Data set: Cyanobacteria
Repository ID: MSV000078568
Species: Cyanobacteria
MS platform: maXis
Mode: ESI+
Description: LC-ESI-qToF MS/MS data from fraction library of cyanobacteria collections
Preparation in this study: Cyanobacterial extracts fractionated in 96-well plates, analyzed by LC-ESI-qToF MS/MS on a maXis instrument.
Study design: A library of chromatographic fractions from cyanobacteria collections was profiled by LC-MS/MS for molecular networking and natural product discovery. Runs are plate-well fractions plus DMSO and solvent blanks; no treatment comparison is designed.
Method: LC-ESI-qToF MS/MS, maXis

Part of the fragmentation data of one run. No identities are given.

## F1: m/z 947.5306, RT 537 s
* 133.0977 12
* 295.1363 12
* 301.1444 9
* 313.1392 9
* 341.1740 9
* 345.1465 9
* 359.1710 10
* 411.1555 15
* 510.2245 9
* 580.4008 9
* 603.4146 9
* 695.3392 10
* 837.4910 9
* 840.4484 9
* 943.6417 9
* 943.9950 12
* 945.5458 17
* 947.5378 100

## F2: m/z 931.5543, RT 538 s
* 161.0574 5
* 229.1200 9
* 295.1300 8
* 296.1374 5
* 297.1803 7
* 303.1611 5
* 311.1640 5
* 313.1744 6
* 329.1702 9
* 341.2056 5
* 363.1948 10
* 395.1841 7
* 397.2349 5
* 445.2384 4
* 463.2399 6
* 495.3013 5
* 531.3048 5
* 931.5519 100

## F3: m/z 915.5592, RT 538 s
* 173.0924 4
* 211.0702 5
* 245.1571 4
* 295.1305 7
* 315.1951 6
* 327.1983 4
* 341.2039 4
* 345.2000 4
* 363.1927 5
* 377.2135 4
* 378.2079 4
* 379.1854 8
* 395.2096 4
* 447.2482 5
* 545.2855 4
* 547.3008 6
* 912.5404 5
* 915.5590 100

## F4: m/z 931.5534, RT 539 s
* 229.1192 12
* 261.1077 4
* 295.1294 11
* 311.1588 5
* 329.1750 5
* 363.1964 6
* 379.2210 3
* 393.2076 3
* 397.2364 3
* 449.3092 3
* 461.2417 3
* 463.2482 6
* 497.2894 4
* 531.3090 4
* 631.3723 3
* 914.5917 3
* 929.5428 3
* 931.5491 100

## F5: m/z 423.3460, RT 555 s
* 111.0798 7
* 119.0854 10
* 161.0349 7
* 161.1344 10
* 169.0942 10
* 173.1296 7
* 201.0521 10
* 203.0495 7
* 220.9368 8
* 227.1900 8
* 241.2022 7
* 288.9197 7
* 297.2567 10
* 313.2016 8
* 371.8287 7
* 392.3290 8
* 421.2241 11
* 423.3424 100

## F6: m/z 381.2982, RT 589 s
* 106.9594 6
* 158.9684 6
* 165.1606 5
* 242.8997 6
* 252.8856 5
* 263.1188 6
* 322.1272 5
* 337.9339 8
* 343.2710 6
* 348.1706 5
* 363.2143 6
* 378.7892 6
* 379.2633 100
* 381.2991 93

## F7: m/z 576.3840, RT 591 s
* 119.0876 11
* 158.9581 10
* 263.0989 13
* 315.1633 9
* 408.0475 11
* 417.2614 11
* 440.2805 9
* 487.3332 9
* 492.5448 11
* 496.8253 11
* 507.8612 9
* 543.8524 12
* 573.3564 12
* 573.3969 10
* 573.4410 10
* 574.3970 14
* 574.8649 9
* 576.3831 100

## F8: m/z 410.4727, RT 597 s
* 125.0645 13
* 186.2136 8
* 276.1911 8
* 330.2475 12
* 350.1791 12
* 371.1580 8
* 410.4715 100

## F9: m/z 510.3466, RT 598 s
* 204.1151 6
* 226.9539 6
* 234.8989 6
* 242.9217 6
* 256.2651 6
* 306.8842 5
* 351.2266 5
* 358.7677 6
* 397.2371 8
* 453.3316 6
* 471.1229 6
* 497.5102 9
* 499.3676 6
* 500.3510 6
* 507.3128 6
* 507.3784 7
* 508.5820 100
* 510.3463 97

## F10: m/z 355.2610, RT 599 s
* 111.0591 8
* 133.1091 14
* 158.9608 7
* 190.1367 10
* 220.9364 8
* 289.9322 8
* 294.2726 8
* 294.8669 9
* 295.2722 9
* 301.2719 11
* 313.2939 8
* 331.2997 16
* 332.3052 11
* 349.3264 11
* 353.2428 8
* 353.2711 13
* 353.3329 8
* 355.2620 100

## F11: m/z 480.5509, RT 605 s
* 197.0791 8
* 403.2057 10
* 419.3950 11
* 475.5691 9
* 477.4111 9
* 478.5269 9
* 480.5487 100

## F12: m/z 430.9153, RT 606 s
* 153.0518 7
* 158.9651 10
* 167.0404 7
* 167.0691 7
* 171.1138 6
* 178.1225 7
* 189.0894 6
* 203.0410 7
* 226.9510 100
* 227.9593 8
* 242.0593 7
* 278.2017 6
* 309.6649 7
* 320.8609 6
* 350.1930 6
* 362.9341 11
* 426.4178 6
* 429.3057 8

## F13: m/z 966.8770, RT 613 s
* 158.9682 7
* 226.9559 5
* 257.8472 5
* 288.9296 5
* 381.2912 5
* 483.1902 5
* 493.5437 5
* 494.5670 100
* 495.2985 68
* 495.5650 23
* 496.3024 25
* 496.5751 7
* 497.3100 6
* 634.9080 7
* 700.0902 5
* 767.4777 9
* 879.6913 6
* 935.8058 6

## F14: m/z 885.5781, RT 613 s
* 226.9522 5
* 301.1416 4
* 362.9211 6
* 410.4735 4
* 413.2650 36
* 414.2610 9
* 415.2794 5
* 430.9059 5
* 431.2502 4
* 494.5665 43
* 495.2993 100
* 495.5662 20
* 496.3031 37
* 496.5746 5
* 497.3121 10
* 609.2466 5
* 883.5540 10
* 885.5737 12

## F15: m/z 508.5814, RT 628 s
* 158.9647 7
* 252.0415 6
* 254.2803 6
* 256.2642 5
* 278.2419 8
* 284.2934 6
* 306.8941 8
* 307.7908 5
* 361.7967 6
* 370.8551 6
* 374.8866 6
* 476.2984 5
* 506.4588 6
* 506.5652 17
* 508.5823 100

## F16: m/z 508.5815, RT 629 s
* 184.8859 4
* 226.9534 4
* 238.2473 4
* 238.9051 4
* 256.3042 7
* 285.0858 4
* 285.2975 5
* 306.8930 6
* 316.7944 4
* 371.1501 4
* 439.1455 4
* 451.7893 4
* 453.7670 4
* 464.3123 4
* 481.1973 4
* 492.5582 4
* 506.8438 4
* 508.5812 100

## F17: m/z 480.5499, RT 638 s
* 108.9469 5
* 183.0498 5
* 226.9668 7
* 228.2663 4
* 242.2851 7
* 256.3101 4
* 270.0703 4
* 312.0806 4
* 347.2325 4
* 423.3387 4
* 441.2881 5
* 446.2746 5
* 464.5242 4
* 480.5518 100

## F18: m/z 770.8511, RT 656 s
* 158.9646 18
* 226.9515 100
* 242.9399 11
* 292.0125 11
* 362.9199 33
* 374.8742 11
* 388.1455 12
* 430.9123 30
* 498.9009 25
* 499.8860 15
* 566.8930 40
* 567.0126 13
* 634.8775 42
* 635.8854 19
* 702.8583 28
* 767.4782 20
* 768.4739 12
* 770.8430 15

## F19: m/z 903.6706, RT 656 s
* 109.9750 10
* 198.9763 10
* 226.9539 66
* 294.9370 10
* 362.9234 30
* 363.9380 14
* 430.9175 12
* 441.2949 100
* 442.2955 23
* 485.3925 12
* 490.3529 10
* 498.8948 14
* 511.2586 9
* 566.8792 14
* 634.8740 10
* 702.8613 15
* 770.8361 19
* 835.4566 14

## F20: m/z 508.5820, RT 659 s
* 128.1051 4
* 256.2583 3
* 256.2924 4
* 270.9697 4
* 284.3337 4
* 287.7942 3
* 306.8950 3
* 316.7910 3
* 346.7864 4
* 362.9409 3
* 382.9488 4
* 441.3020 5
* 442.3023 4
* 453.5426 4
* 469.3309 4
* 474.3849 4
* 506.5641 6
* 508.5809 100

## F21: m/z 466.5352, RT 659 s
* 182.0408 4
* 214.2582 4
* 216.9263 5
* 226.9554 4
* 242.2888 5
* 271.3170 5
* 352.8064 4
* 362.9258 5
* 384.3015 7
* 388.2086 4
* 399.9910 6
* 401.0027 5
* 419.3378 6
* 428.3110 4
* 452.3354 6
* 464.5217 4
* 466.5351 100

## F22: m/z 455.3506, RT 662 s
* 90.9759 3
* 111.9586 4
* 143.9888 4
* 158.9658 4
* 184.8866 3
* 187.0386 5
* 295.9237 4
* 306.8940 5
* 320.8583 7
* 415.3329 3
* 450.2256 3
* 452.3607 5
* 452.4158 3
* 453.1484 4
* 453.3073 5
* 453.3370 11
* 453.4777 4
* 455.3492 100

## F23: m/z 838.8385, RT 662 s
* 158.9644 22
* 216.9233 8
* 226.9503 100
* 227.9529 7
* 228.9528 15
* 249.1334 7
* 294.9361 9
* 362.9341 24
* 405.8436 7
* 430.9146 24
* 498.9132 8
* 499.9093 11
* 566.8837 29
* 634.8823 14
* 634.9808 8
* 702.8671 19
* 770.8555 12
* 835.4843 11

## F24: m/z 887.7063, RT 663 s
* 133.1225 11
* 158.9630 13
* 216.1673 9
* 226.9518 40
* 281.1505 9
* 362.9260 12
* 366.8993 11
* 378.1570 10
* 379.3074 10
* 455.3481 100
* 456.3527 36
* 456.8369 9
* 457.3563 11
* 583.8604 9
* 591.2424 10
* 748.2921 9
* 851.7694 9
* 885.7454 9

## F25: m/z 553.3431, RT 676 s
* 441.2140 13
* 442.2123 6
* 497.2788 100
* 498.2827 27
* 499.2809 6

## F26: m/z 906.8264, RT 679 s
* 226.9525 100
* 227.9517 12
* 294.9366 11
* 306.1693 10
* 362.9293 15
* 417.9003 11
* 430.9142 20
* 494.5686 33
* 495.5656 30
* 520.0803 9
* 541.1410 9
* 566.8939 12
* 634.8709 18
* 635.9017 14
* 702.8649 26
* 770.8546 29
* 903.5714 9
* 904.7672 10

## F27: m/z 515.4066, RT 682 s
* 158.9603 9
* 193.1221 44
* 194.1185 14
* 211.0388 8
* 226.9541 17
* 237.1123 60
* 238.1207 11
* 243.9389 7
* 244.9285 7
* 311.9203 7
* 330.8067 7
* 381.2980 7
* 482.3318 7
* 494.5466 7
* 495.2949 7
* 513.3339 7
* 513.4167 9
* 515.4036 100

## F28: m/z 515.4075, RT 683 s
* 193.1213 58
* 194.1245 8
* 226.9483 8
* 237.1090 78
* 238.1120 10
* 239.1151 4
* 242.9233 5
* 243.9385 6
* 302.8596 3
* 311.9355 4
* 425.3464 3
* 473.4410 3
* 482.2986 3
* 489.8181 3
* 494.9734 3
* 512.4971 4
* 512.8198 4
* 515.4080 100

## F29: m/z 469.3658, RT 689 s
* 116.8849 3
* 242.2860 2
* 253.8715 2
* 330.9495 3
* 466.3611 2
* 466.5356 20
* 466.8169 3
* 467.2828 2
* 467.5353 12
* 467.8021 2
* 469.3654 100

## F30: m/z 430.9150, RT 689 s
* 132.0939 7
* 149.0920 8
* 158.9664 19
* 161.0531 6
* 163.1095 6
* 165.0909 31
* 166.0968 13
* 177.0875 6
* 183.1168 6
* 188.1196 7
* 201.1233 6
* 205.1270 6
* 226.9532 100
* 227.7941 6
* 228.9581 7
* 362.9229 8
* 412.4506 6
* 429.3746 66

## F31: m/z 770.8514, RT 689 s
* 158.9629 34
* 224.9403 7
* 226.9527 100
* 227.9533 9
* 313.2660 7
* 362.9276 28
* 377.1642 6
* 430.9155 51
* 457.2171 7
* 498.8990 28
* 500.9099 11
* 566.8801 19
* 585.1670 7
* 596.8616 6
* 634.8721 24
* 702.9172 9
* 708.7548 6
* 770.8557 9

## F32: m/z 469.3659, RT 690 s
* 134.9270 3
* 142.1629 4
* 200.9538 6
* 226.9446 3
* 254.8712 3
* 265.9544 3
* 325.2360 3
* 429.0200 3
* 462.0127 3
* 464.4562 2
* 466.1760 4
* 466.5283 10
* 467.2896 3
* 467.5385 16
* 467.8017 3
* 469.3650 100

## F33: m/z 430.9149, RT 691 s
* 135.1143 6
* 137.0940 6
* 158.9651 19
* 163.1181 6
* 165.0905 29
* 166.0971 10
* 175.1183 6
* 176.1203 6
* 179.1043 6
* 191.1122 11
* 192.1154 6
* 206.1283 6
* 226.9516 100
* 303.2338 8
* 362.9308 6
* 411.4242 6
* 428.3401 8
* 429.3724 61

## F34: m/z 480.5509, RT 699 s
* 242.2853 6
* 249.1146 6
* 255.3097 7
* 268.2996 5
* 276.9486 5
* 381.3031 9
* 407.2522 6
* 409.2267 7
* 411.2100 6
* 422.8707 5
* 440.9995 5
* 441.2955 17
* 442.2961 6
* 443.3223 5
* 444.8322 6
* 478.7166 7
* 478.7863 6
* 480.5457 100

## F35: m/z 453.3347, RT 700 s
* 178.9847 1
* 179.0646 1
* 186.9994 1
* 187.0371 24
* 188.0387 2
* 189.0374 1
* 206.0512 1
* 239.1580 1
* 365.2201 1
* 385.3075 1
* 430.9087 1
* 435.8162 1
* 450.4786 1
* 453.3347 100

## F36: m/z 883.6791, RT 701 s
* 187.0367 84
* 188.0394 9
* 226.9522 3
* 362.9285 3
* 452.5167 16
* 453.3340 100
* 453.5251 5
* 454.3367 35
* 455.3411 12
* 883.6791 37

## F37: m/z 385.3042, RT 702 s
* 103.9570 11
* 104.1071 8
* 162.1028 9
* 164.8843 7
* 184.8885 7
* 284.2968 7
* 303.3099 8
* 316.8371 8
* 320.8636 7
* 329.1555 7
* 370.0430 10
* 382.3765 8
* 383.1864 7
* 383.2706 12
* 383.3111 9
* 383.3984 7
* 385.3046 100

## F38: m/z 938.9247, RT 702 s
* 159.9636 8
* 187.0415 10
* 189.0404 6
* 226.9516 11
* 294.9354 11
* 453.3561 9
* 494.5533 6
* 504.4291 6
* 508.5826 100
* 509.5835 49
* 510.5907 10
* 521.2832 13
* 524.8252 7
* 525.5915 7
* 634.8750 7
* 770.8375 9
* 934.6348 7
* 938.9138 7

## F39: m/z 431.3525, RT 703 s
* 97.0992 8
* 151.0732 22
* 158.9607 17
* 164.1185 8
* 165.0566 12
* 165.0906 11
* 167.0694 43
* 175.1214 14
* 177.0883 7
* 194.0897 8
* 207.1042 12
* 217.1218 18
* 221.1177 11
* 226.9520 100
* 263.1606 8
* 413.3442 26
* 429.3723 25
* 431.3519 79

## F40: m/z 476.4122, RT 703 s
* 151.0784 8
* 161.0529 7
* 165.0505 14
* 167.0695 19
* 175.0708 14
* 181.0861 14
* 189.0952 7
* 207.1037 9
* 217.1198 7
* 226.9495 13
* 252.8954 7
* 265.1921 7
* 353.0598 7
* 411.3111 7
* 430.0387 10
* 431.3535 100
* 432.3541 31
* 474.3174 9

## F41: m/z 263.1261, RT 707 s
* 163.0802 8
* 190.9814 4
* 192.1649 7
* 224.8568 8
* 229.8535 6
* 236.1084 7
* 242.8719 6
* 243.0575 5
* 261.1338 54
* 263.1265 100

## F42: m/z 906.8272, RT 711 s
* 158.9620 11
* 226.9526 100
* 294.9409 17
* 362.9240 32
* 430.9119 17
* 494.5724 17
* 495.5745 14
* 498.9011 17
* 538.2495 10
* 565.2404 9
* 566.8915 21
* 634.8746 35
* 702.8615 28
* 703.8588 9
* 770.8452 35
* 838.8350 25
* 903.5605 31
* 904.5648 17

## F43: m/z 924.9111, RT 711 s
* 226.9515 18
* 242.9305 6
* 268.2964 5
* 297.8477 5
* 362.9308 9
* 494.5674 100
* 495.5703 47
* 651.9062 5
* 704.7907 5
* 715.7599 5
* 719.8533 5
* 726.2451 5
* 787.8502 7
* 903.9952 6
* 921.6680 5
* 922.0133 17
* 923.0222 8
* 924.9058 9

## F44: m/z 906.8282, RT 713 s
* 226.9525 100
* 294.9427 19
* 362.9253 28
* 430.9124 22
* 494.5641 14
* 498.8980 19
* 537.2490 12
* 538.2654 15
* 566.8957 18
* 581.2793 13
* 606.2990 14
* 625.2546 26
* 634.8727 44
* 702.8683 23
* 770.8557 49
* 838.8453 13
* 903.5555 35
* 904.5710 19

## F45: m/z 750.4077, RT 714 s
* 693.3483 5
* 709.3802 100
* 710.3845 47
* 711.3788 52
* 712.3809 24
* 713.3833 4
* 750.4088 3

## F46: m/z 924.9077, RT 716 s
* 90.9743 9
* 189.1666 10
* 226.9526 32
* 243.9441 9
* 289.2010 10
* 317.1389 9
* 362.9327 19
* 416.3930 11
* 430.9141 15
* 494.5683 100
* 495.5694 37
* 496.5743 9
* 509.5865 9
* 585.0710 10
* 634.8795 9
* 881.6190 10
* 922.0120 41
* 924.8998 12

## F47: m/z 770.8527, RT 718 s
* 158.9628 25
* 189.1664 9
* 226.9526 100
* 227.9599 18
* 294.9363 20
* 360.9449 12
* 362.9269 19
* 417.0123 23
* 430.9142 49
* 430.9804 10
* 432.9204 10
* 473.0721 36
* 498.8994 42
* 527.1170 9
* 529.1523 12
* 566.8891 27
* 634.8743 18
* 702.8702 18

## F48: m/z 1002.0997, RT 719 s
* 158.9625 8
* 226.9517 9
* 294.9730 6
* 362.9270 14
* 375.2184 7
* 388.8580 8
* 430.9134 11
* 435.1803 6
* 494.5647 100
* 495.5719 32
* 496.5717 8
* 498.9080 10
* 509.5499 6
* 619.5219 6
* 702.8706 10
* 762.8406 6
* 838.8156 8
* 999.6346 6

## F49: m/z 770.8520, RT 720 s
* 113.0563 8
* 147.1161 11
* 158.9630 44
* 189.1716 7
* 226.9512 100
* 294.9409 7
* 362.9241 32
* 401.2323 9
* 417.0129 32
* 430.9147 27
* 473.0709 42
* 498.8993 22
* 529.1166 9
* 566.8835 15
* 598.8993 7
* 634.8769 15
* 702.8668 35
* 768.4982 8

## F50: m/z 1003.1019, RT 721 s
* 158.9620 16
* 226.9510 18
* 353.8415 6
* 362.9287 17
* 363.4337 7
* 363.9385 6
* 389.8575 6
* 430.9063 9
* 476.1634 6
* 494.5655 100
* 495.5666 28
* 496.5761 17
* 508.5457 7
* 702.8716 19
* 713.4130 7
* 887.7969 6
* 938.8035 7
* 974.8169 8

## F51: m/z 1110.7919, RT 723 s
* 158.9593 10
* 226.9515 100
* 294.9422 18
* 362.9288 43
* 363.9297 12
* 430.9151 67
* 478.2946 10
* 498.9008 21
* 548.4860 10
* 566.8815 13
* 697.3292 10
* 770.8723 10
* 906.7806 12
* 975.8116 16
* 976.8116 12
* 985.6484 10
* 1042.7936 12
* 1064.8994 9

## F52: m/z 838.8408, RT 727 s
* 158.9645 21
* 173.0777 7
* 214.9552 7
* 226.9517 100
* 294.9400 9
* 362.9248 24
* 430.9136 33
* 431.9192 7
* 498.9045 9
* 566.8875 44
* 567.8954 7
* 634.8783 29
* 636.8665 8
* 702.8593 38
* 703.8608 7
* 770.8515 12
* 835.4763 9
* 835.6141 7

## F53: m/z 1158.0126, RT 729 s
* 107.9640 5
* 158.9657 13
* 226.9499 16
* 255.0901 5
* 311.9457 4
* 388.8562 5
* 430.9220 11
* 435.2170 4
* 494.5629 100
* 495.5675 47
* 496.5685 12
* 498.8950 6
* 507.0544 4
* 685.4295 6
* 754.3648 4
* 1106.7515 6
* 1128.6693 4
* 1158.0131 10

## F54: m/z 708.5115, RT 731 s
* 185.0836 4
* 309.9859 4
* 383.1454 6
* 402.2415 4
* 439.2077 24
* 440.2065 6
* 495.2674 100
* 496.2736 40
* 551.3303 53
* 552.3354 31
* 607.3881 22
* 608.3992 12
* 663.4582 64
* 664.4607 29
* 665.4560 5
* 705.4409 8
* 705.5113 4
* 708.5143 67

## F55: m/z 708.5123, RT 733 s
* 226.9498 7
* 383.1478 3
* 439.2041 20
* 440.2054 7
* 495.2667 45
* 496.2713 18
* 497.2701 3
* 551.3251 28
* 552.3309 11
* 607.3901 15
* 607.5532 4
* 608.3903 6
* 663.4539 77
* 664.4565 36
* 665.4558 11
* 669.4593 3
* 705.4391 4
* 708.5108 100

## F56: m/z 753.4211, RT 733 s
* 226.9521 10
* 555.4821 4
* 653.3122 6
* 685.4338 100
* 686.4380 36
* 687.4370 16
* 693.3430 12
* 694.3510 10
* 695.3394 6
* 709.3803 95
* 710.3849 67
* 711.3798 78
* 712.3849 34
* 713.3900 15
* 727.4669 6
* 751.4039 4
* 751.5265 6
* 753.4164 19

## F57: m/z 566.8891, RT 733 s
* 123.1201 11
* 158.9629 41
* 159.1067 11
* 207.1003 9
* 214.0256 9
* 226.9528 100
* 227.9564 9
* 255.2307 10
* 261.1663 9
* 289.1943 9
* 294.9386 23
* 333.1111 9
* 353.7975 9
* 362.9278 63
* 363.9339 12
* 404.3623 9
* 430.9162 43
* 498.9077 20

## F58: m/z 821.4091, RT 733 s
* 145.0730 10
* 158.9678 12
* 161.1051 27
* 162.1052 10
* 163.1234 22
* 165.1378 11
* 174.9419 12
* 226.9526 27
* 294.9358 11
* 362.9216 24
* 409.1993 10
* 507.1588 11
* 685.4359 100
* 686.4426 51
* 687.4468 34
* 688.4432 15
* 725.3647 11
* 819.5594 11

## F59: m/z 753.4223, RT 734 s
* 226.9542 6
* 424.2828 5
* 631.4062 5
* 655.3035 6
* 663.4602 5
* 685.4340 100
* 686.4385 47
* 687.4382 18
* 687.6900 5
* 693.3425 6
* 695.3488 7
* 709.3774 66
* 710.3792 67
* 711.2446 5
* 711.3762 74
* 712.3816 32
* 713.3876 15
* 753.4171 9

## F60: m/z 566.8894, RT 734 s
* 158.9631 55
* 159.9654 9
* 161.1308 9
* 171.1110 9
* 188.0479 9
* 197.1317 9
* 221.1408 9
* 226.9495 100
* 234.9772 9
* 241.2701 10
* 294.9386 27
* 298.2283 9
* 316.2167 10
* 362.9267 70
* 363.9261 15
* 430.9089 23
* 537.4514 9
* 539.4095 10

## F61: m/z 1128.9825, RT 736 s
* 158.9657 14
* 226.9531 22
* 227.0193 7
* 379.9323 9
* 430.9214 10
* 447.8973 8
* 462.8725 8
* 466.5341 100
* 467.5375 43
* 468.5361 12
* 565.3704 8
* 594.7666 8
* 617.5116 8
* 639.2635 8
* 922.8583 9
* 991.8196 7
* 1003.7567 9
* 1128.9802 12

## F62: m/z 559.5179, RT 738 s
* 90.9761 8
* 158.9628 19
* 226.9518 9
* 227.9549 12
* 230.9261 8
* 269.1486 8
* 271.0359 9
* 292.2929 9
* 298.3124 9
* 304.2716 8
* 313.3334 9
* 352.8819 14
* 352.9100 17
* 370.9332 9
* 557.0978 9
* 557.2523 9
* 557.4635 22
* 559.5198 100

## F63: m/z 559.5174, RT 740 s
* 121.1054 6
* 158.9618 13
* 212.1514 6
* 216.9212 11
* 226.9539 5
* 256.8957 5
* 270.2889 5
* 281.1680 7
* 348.2820 6
* 352.8975 6
* 432.9040 6
* 489.4763 7
* 493.4163 8
* 516.5117 7
* 529.5281 5
* 556.5265 7
* 557.3829 6
* 559.5184 100

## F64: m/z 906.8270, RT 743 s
* 158.9632 14
* 226.9509 100
* 351.2809 7
* 362.9277 38
* 363.9341 7
* 430.4296 8
* 430.9101 21
* 494.5659 7
* 498.9026 10
* 516.3186 9
* 539.2569 7
* 566.8884 22
* 634.8779 20
* 702.8571 19
* 770.8485 23
* 771.8466 7
* 830.7393 7
* 838.8332 11

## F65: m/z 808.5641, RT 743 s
* 100.1074 7
* 146.1172 100
* 150.1284 9
* 158.9671 11
* 160.0815 9
* 226.9508 52
* 227.9524 11
* 235.1267 8
* 279.1848 8
* 321.2301 8
* 362.9233 20
* 430.9133 9
* 432.9190 9
* 510.8160 8
* 599.4780 8
* 641.1052 8
* 702.8689 11
* 779.5240 11

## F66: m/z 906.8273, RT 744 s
* 158.9641 19
* 226.9506 100
* 294.9365 20
* 362.9276 36
* 374.3354 7
* 430.9154 25
* 494.5627 11
* 498.8995 12
* 513.1901 6
* 566.8888 11
* 613.2750 7
* 625.2657 8
* 625.3154 6
* 634.8758 18
* 702.8615 23
* 770.8479 24
* 772.8555 8
* 903.5522 8

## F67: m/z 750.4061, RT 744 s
* 158.9638 10
* 226.9536 24
* 252.8800 9
* 362.9235 11
* 440.1594 7
* 446.8842 12
* 447.8986 11
* 466.4975 12
* 685.4323 12
* 695.3442 9
* 709.3801 100
* 709.4689 16
* 710.3802 54
* 711.3804 55
* 712.3784 12
* 746.8104 7
* 747.8464 8
* 750.3981 8

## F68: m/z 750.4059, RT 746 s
* 206.0779 9
* 226.9508 26
* 258.8927 9
* 430.9127 9
* 494.5539 10
* 515.8753 10
* 656.5264 9
* 685.4335 14
* 693.3442 12
* 709.3757 100
* 710.3791 64
* 711.3824 94
* 712.3777 21
* 712.4576 10
* 746.5137 10
* 746.8508 21
* 747.8557 15
* 750.4141 12

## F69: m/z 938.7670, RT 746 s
* 158.9615 10
* 159.9706 9
* 226.9500 100
* 227.9613 7
* 274.1133 7
* 277.1764 10
* 294.9368 10
* 362.9271 20
* 430.9182 11
* 431.9090 9
* 498.9062 9
* 547.4776 7
* 558.8524 7
* 634.8799 14
* 770.8373 16
* 799.7917 8
* 842.7888 9
* 867.6880 7

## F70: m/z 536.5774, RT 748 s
* 158.9669 14
* 227.9550 7
* 253.1701 7
* 254.2924 14
* 270.2749 7
* 282.2761 9
* 282.3165 8
* 284.2963 14
* 328.3572 7
* 372.1585 7
* 402.9449 7
* 408.4490 8
* 408.7789 7
* 492.5510 10
* 502.8851 7
* 503.8184 8
* 533.5320 7
* 536.5757 100
